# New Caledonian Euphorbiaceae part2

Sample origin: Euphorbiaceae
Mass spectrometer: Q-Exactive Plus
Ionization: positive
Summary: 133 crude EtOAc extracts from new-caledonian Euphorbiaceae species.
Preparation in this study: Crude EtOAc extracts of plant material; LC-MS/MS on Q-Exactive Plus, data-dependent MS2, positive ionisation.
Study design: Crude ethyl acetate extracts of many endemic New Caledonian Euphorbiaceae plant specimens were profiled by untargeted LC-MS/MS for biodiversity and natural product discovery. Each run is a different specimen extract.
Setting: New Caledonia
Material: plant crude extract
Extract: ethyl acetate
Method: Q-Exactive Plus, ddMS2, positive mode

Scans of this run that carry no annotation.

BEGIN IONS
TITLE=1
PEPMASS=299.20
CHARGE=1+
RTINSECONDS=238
145.065 218
159.080 669
163.075 121
173.096 132
185.096 140
197.096 301
211.111 121
213.091 116
267.174 180
299.200 999
END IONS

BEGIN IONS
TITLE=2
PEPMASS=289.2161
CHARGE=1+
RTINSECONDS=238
95.086 602
107.086 414
109.101 476
121.101 585
133.101 385
135.117 707
147.117 305
149.132 367
243.210 999
271.205 316
END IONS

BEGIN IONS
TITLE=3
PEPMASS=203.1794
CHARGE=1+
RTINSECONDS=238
81.070 214
95.086 545
105.070 201
107.086 315
109.101 422
119.086 250
121.101 190
133.101 243
147.117 402
203.179 999
END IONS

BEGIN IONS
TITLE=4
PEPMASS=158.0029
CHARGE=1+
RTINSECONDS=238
55.935 224
78.997 195
97.008 229
102.092 102
106.992 999
115.964 139
117.960 96
125.003 801
128.951 294
135.945 135
END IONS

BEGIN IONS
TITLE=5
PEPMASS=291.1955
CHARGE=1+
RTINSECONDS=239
57.034 657
81.070 872
93.070 815
95.086 679
107.086 648
109.065 703
119.086 670
135.080 999
145.101 700
151.075 646
END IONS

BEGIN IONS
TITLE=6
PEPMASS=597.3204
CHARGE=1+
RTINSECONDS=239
201.091 418
213.091 315
221.097 345
237.091 393
239.107 623
245.132 290
249.127 392
255.101 855
407.163 999
475.227 598
END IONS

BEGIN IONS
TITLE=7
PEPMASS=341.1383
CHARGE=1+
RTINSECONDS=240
65.015 119
133.065 97
134.036 74
135.044 999
137.060 93
149.060 312
173.060 161
187.075 110
326.115 74
341.139 544
END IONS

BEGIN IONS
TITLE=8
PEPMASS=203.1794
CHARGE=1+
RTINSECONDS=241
81.070 214
95.086 598
105.070 249
107.086 305
109.101 377
119.086 238
133.101 254
147.117 491
161.132 202
203.179 999
END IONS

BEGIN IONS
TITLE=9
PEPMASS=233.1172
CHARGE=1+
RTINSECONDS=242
143.085 74
145.101 516
155.085 111
158.072 250
173.096 999
174.099 106
183.092 62
186.067 65
201.091 558
202.094 79
END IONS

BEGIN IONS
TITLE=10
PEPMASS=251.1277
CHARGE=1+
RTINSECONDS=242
59.050 130
107.049 147
145.101 220
167.070 999
173.096 459
175.075 179
178.062 145
192.078 239
201.091 417
251.127 212
END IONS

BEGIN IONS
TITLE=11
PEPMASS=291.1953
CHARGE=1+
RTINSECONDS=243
81.070 510
93.070 427
95.086 440
107.086 496
109.065 457
119.086 613
131.086 428
135.081 999
145.101 431
147.080 450
END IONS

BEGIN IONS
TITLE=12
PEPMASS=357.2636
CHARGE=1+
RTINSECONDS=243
81.070 308
95.086 999
105.070 178
107.086 251
119.086 202
133.101 206
173.133 261
191.143 202
257.226 225
341.987 255
END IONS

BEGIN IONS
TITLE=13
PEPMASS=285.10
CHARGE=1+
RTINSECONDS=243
199.075 54
240.073 100
268.071 87
269.076 925
270.079 189
285.102 999
END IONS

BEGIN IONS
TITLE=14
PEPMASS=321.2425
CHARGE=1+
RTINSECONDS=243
69.070 346
81.070 400
93.070 319
95.086 999
105.070 343
107.086 426
109.101 284
119.086 343
133.101 279
145.101 323
END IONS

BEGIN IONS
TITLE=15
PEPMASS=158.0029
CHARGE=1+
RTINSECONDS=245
55.935 226
78.998 200
97.008 257
106.992 999
115.964 154
117.960 107
125.003 869
128.951 307
135.945 153
146.961 78
END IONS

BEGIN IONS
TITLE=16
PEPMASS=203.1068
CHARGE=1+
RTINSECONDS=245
84.960 78
107.049 85
119.086 89
147.117 129
157.101 117
174.067 104
175.075 90
175.112 257
188.083 180
203.107 999
END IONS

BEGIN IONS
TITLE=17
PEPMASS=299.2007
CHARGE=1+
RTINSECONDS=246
123.117 441
145.028 502
163.075 999
189.091 257
195.081 325
203.107 798
213.127 299
215.107 345
229.122 295
299.200 422
END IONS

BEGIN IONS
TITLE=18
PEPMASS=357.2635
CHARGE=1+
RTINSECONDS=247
69.070 221
81.070 314
95.086 999
107.086 293
119.086 237
133.101 236
145.101 249
147.117 223
159.117 208
257.226 248
END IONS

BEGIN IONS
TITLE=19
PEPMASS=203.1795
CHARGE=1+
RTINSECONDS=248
81.070 209
95.086 547
105.070 184
107.086 313
109.101 361
121.101 207
133.101 231
147.117 457
161.132 181
203.179 999
END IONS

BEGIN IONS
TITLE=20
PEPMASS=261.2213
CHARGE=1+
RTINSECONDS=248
81.070 435
95.086 662
109.101 519
111.081 445
121.065 448
123.081 533
147.080 477
189.164 395
243.211 999
261.221 686
END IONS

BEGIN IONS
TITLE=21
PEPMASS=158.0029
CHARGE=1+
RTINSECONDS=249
55.935 211
78.998 203
97.008 249
106.992 999
115.964 171
117.960 123
125.003 850
128.951 293
135.945 137
146.961 65
END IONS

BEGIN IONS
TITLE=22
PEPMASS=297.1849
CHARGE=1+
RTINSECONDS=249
109.101 999
111.081 374
209.097 246
211.112 613
223.112 339
237.127 341
250.135 519
251.142 418
279.174 440
297.185 315
END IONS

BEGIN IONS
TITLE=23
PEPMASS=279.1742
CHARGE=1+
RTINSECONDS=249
195.117 486
211.112 999
219.117 336
221.132 451
223.112 905
235.148 430
237.127 503
246.140 254
261.164 732
279.174 442
END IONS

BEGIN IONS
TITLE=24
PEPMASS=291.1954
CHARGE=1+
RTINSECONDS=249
67.055 514
81.070 999
93.070 658
95.086 856
107.086 732
119.086 827
121.101 550
147.080 596
161.096 601
291.195 596
END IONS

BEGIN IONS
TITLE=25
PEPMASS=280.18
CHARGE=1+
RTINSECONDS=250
195.117 450
211.112 999
212.115 348
219.116 339
221.132 466
223.112 857
224.115 349
235.148 381
237.127 464
261.163 649
END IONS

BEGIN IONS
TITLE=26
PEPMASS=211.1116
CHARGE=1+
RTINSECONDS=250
155.085 17
167.085 15
168.093 34
181.065 81
183.117 41
193.101 39
195.080 15
196.088 224
197.092 26
211.112 999
END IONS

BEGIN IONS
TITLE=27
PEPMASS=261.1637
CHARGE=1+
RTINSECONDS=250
217.101 35
218.109 263
219.116 284
220.120 43
231.117 243
232.124 120
233.131 47
246.140 392
247.143 64
261.164 999
END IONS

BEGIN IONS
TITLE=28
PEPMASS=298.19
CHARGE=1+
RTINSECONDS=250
195.117 75
211.112 999
212.115 327
213.091 54
221.132 55
223.112 70
235.148 77
237.127 57
261.164 108
267.065 172
END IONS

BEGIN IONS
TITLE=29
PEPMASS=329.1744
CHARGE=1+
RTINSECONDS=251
95.086 574
99.081 334
109.101 959
127.112 305
161.060 999
201.054 312
201.091 465
227.107 287
243.101 319
329.174 346
END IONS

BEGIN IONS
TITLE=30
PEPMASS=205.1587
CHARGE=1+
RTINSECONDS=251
95.086 375
107.086 440
121.101 478
135.117 421
145.101 487
147.117 678
149.096 347
159.117 849
187.148 785
205.159 999
END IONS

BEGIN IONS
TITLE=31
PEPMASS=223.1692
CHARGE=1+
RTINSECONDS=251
81.070 505
83.050 446
93.070 353
95.086 575
107.086 461
121.101 474
177.164 404
187.148 591
205.159 999
223.169 523
END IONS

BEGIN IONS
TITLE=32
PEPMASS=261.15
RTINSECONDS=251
207.117 52
217.101 74
218.109 624
219.117 760
220.121 88
231.117 616
232.124 334
233.132 113
246.140 999
247.143 154
END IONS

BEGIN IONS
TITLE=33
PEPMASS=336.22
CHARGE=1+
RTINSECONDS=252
69.070 45
81.070 46
95.086 69
317.209 999
318.212 469
336.222 357
END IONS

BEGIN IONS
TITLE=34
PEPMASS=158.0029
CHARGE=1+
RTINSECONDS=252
55.935 220
74.938 67
78.998 192
97.008 249
106.992 999
115.964 156
117.960 127
125.003 834
128.951 272
135.945 144
END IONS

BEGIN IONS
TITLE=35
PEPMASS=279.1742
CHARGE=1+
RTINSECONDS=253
195.117 414
211.112 999
219.117 328
221.097 291
221.132 430
223.112 910
235.148 415
237.127 452
261.163 727
279.174 431
END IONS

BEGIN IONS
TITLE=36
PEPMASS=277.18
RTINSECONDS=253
69.070 129
81.070 347
93.070 145
95.086 636
107.086 146
111.044 118
121.101 117
123.081 256
137.060 999
147.117 238
END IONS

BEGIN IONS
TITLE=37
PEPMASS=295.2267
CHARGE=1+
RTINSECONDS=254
69.070 136
81.070 388
95.086 999
105.070 100
107.086 106
123.081 198
137.133 196
147.117 263
231.211 106
277.216 96
END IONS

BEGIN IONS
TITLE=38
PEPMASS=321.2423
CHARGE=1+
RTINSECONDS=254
81.070 753
93.070 680
95.086 999
107.086 488
109.102 515
119.086 960
121.101 622
133.101 530
145.101 562
147.117 572
END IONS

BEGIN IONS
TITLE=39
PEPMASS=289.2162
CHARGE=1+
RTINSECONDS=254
95.086 999
107.086 630
109.102 652
119.086 592
121.101 758
135.081 683
135.117 754
151.112 947
243.211 833
289.216 612
END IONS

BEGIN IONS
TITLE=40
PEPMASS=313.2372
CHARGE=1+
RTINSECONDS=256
67.055 675
79.055 533
81.070 999
93.070 882
95.086 921
97.101 679
107.086 497
109.101 681
121.101 694
133.101 463
END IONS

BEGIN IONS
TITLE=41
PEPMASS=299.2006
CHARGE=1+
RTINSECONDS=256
81.070 363
95.086 424
105.070 404
119.086 738
123.081 400
147.080 999
173.096 405
213.091 625
239.179 419
299.200 865
END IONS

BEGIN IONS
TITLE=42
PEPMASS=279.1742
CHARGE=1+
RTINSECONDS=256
149.023 640
195.117 460
211.112 999
219.117 346
221.132 498
223.112 950
235.148 440
237.127 506
261.163 750
279.174 452
END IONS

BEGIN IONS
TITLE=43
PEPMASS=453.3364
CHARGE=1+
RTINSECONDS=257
95.086 890
107.086 920
109.101 852
121.101 999
133.101 902
147.117 921
159.117 857
161.132 848
173.132 901
187.148 768
END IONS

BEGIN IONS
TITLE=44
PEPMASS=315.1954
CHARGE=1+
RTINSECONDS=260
64.038 134
121.101 190
123.117 172
135.080 131
147.080 102
163.075 924
165.127 999
189.091 306
229.122 186
315.195 132
END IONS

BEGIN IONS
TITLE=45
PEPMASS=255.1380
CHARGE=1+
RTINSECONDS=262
167.085 97
171.080 176
187.075 404
195.080 374
199.075 999
200.079 106
213.091 336
213.127 341
237.127 284
255.138 171
END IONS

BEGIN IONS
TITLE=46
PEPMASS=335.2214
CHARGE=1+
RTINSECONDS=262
69.070 999
95.086 399
107.086 326
121.101 388
135.080 434
145.101 236
149.096 316
189.091 331
229.122 289
335.219 457
END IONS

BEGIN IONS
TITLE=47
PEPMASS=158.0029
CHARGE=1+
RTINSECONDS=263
55.935 216
74.938 75
78.998 190
97.008 281
106.992 999
115.964 193
117.960 137
125.003 943
128.951 265
135.945 139
END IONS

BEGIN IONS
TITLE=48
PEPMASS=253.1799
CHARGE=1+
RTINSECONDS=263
81.070 607
95.086 934
107.086 621
119.086 875
121.101 883
133.101 995
159.117 802
173.132 563
175.148 718
217.158 999
END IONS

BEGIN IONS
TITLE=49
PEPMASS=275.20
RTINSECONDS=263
81.070 402
91.055 415
95.086 614
105.070 885
119.086 804
133.101 934
145.101 415
147.117 999
159.117 405
275.200 981
END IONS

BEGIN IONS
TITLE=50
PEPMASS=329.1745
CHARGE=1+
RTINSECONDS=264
187.076 37
191.070 36
205.086 147
243.101 999
244.105 102
END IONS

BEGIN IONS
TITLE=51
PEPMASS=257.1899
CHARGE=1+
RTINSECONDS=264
107.086 170
119.086 164
121.101 999
143.085 161
145.101 225
157.101 229
159.117 192
173.132 260
199.148 458
257.190 537
END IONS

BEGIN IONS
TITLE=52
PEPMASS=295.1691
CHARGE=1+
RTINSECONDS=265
81.070 30
95.086 46
209.096 93
211.112 999
212.115 102
239.143 124
277.158 39
295.170 68
END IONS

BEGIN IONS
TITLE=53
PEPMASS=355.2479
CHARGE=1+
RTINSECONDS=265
95.086 696
105.070 423
119.086 438
131.086 371
145.101 477
159.117 421
189.127 561
231.210 402
255.210 359
273.221 999
END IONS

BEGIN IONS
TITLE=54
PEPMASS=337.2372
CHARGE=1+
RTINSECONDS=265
69.070 288
81.070 215
95.086 999
105.070 251
119.086 381
131.086 222
145.101 267
147.117 243
189.128 228
273.221 335
END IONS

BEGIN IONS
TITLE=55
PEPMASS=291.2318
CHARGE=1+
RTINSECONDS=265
81.070 529
95.086 735
105.070 611
119.086 631
131.086 690
133.101 451
145.101 638
147.117 504
231.211 999
273.221 849
END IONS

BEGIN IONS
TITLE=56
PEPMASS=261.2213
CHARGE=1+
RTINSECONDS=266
69.071 187
81.070 196
95.086 999
105.070 206
107.086 251
119.086 181
121.101 176
145.101 146
147.117 205
261.221 526
END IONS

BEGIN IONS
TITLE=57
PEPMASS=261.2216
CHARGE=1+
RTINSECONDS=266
69.071 165
81.070 196
93.070 141
95.086 999
105.070 198
107.086 240
119.086 181
121.101 177
147.117 177
261.221 426
END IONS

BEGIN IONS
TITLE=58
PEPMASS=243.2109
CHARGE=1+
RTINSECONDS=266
81.070 212
95.086 246
119.086 215
131.086 284
145.101 748
147.117 216
159.117 479
173.133 322
187.148 493
243.211 999
END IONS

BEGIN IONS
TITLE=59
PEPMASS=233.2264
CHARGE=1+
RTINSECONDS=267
69.071 384
81.070 696
93.070 510
95.086 749
107.086 912
109.101 420
121.101 685
135.117 390
149.133 999
233.226 639
END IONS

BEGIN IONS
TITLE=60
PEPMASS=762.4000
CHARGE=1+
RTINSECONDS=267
320.140 145
322.159 999
323.162 173
349.146 260
350.154 323
367.157 99
408.161 97
409.168 114
426.169 97
427.177 175
END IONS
